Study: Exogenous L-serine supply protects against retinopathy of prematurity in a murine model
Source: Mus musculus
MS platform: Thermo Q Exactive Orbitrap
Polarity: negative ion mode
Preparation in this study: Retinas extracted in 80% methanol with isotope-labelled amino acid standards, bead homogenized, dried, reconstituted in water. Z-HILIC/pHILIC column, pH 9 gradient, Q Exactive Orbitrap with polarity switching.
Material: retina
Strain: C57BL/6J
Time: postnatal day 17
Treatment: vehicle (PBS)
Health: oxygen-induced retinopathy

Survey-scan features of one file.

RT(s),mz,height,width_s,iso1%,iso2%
389,119.047,1.6e4,34,-,-
389,84.768,1.4e4,22,-,-
389,181.050,1.4e4,12,-,-
389,310.901,1.4e4,18,-,-
389,156.939,1.3e4,21,-,-
389,156.943,1.2e4,22,-,-
390,240.084,3.7e4,16,-,-
390,194.938,3.1e4,24,-,-
390,155.945,1.9e4,21,-,-
390,287.069,1.3e4,23,-,-
391,121.028,1.3e4,23,-,-
395,220.106,2.3e4,23,-,-
398,339.049,1.9e4,12,-,-
399,232.027,1.8e4,20,-,-
399,495.116,1.6e4,9,-,-
399,79.956,1.3e4,15,-,-
400,555.237,8.4e4,20,41,-
400,569.252,8.0e4,20,37,-
400,250.038,5.9e4,20,-,-
400,541.221,4.2e4,18,-,-
400,107.933,3.7e4,39,-,-
400,396.071,3.6e4,11,-,-
400,132.866,2.7e4,35,-,-
400,205.831,2.3e4,10,-,-
400,309.111,2.0e4,20,-,-
400,134.863,1.7e4,22,-,-
400,425.012,1.6e4,15,-,-
400,484.153,1.2e4,10,-,-
401,265.043,8.3e4,19,-,-
401,583.268,5.1e4,19,36,-
401,509.112,2.8e4,13,-,-
401,125.897,2.3e4,85,-,-
401,127.896,1.4e4,58,-,-
403,152.034,2.0e4,18,-,-
403,525.086,1.2e4,13,-,-
404,110.023,4.6e4,17,-,-
404,164.056,3.5e4,30,-,-
404,73.028,3.0e4,14,-,-
404,410.122,1.5e4,15,-,-
404,249.088,1.3e4,17,-,-
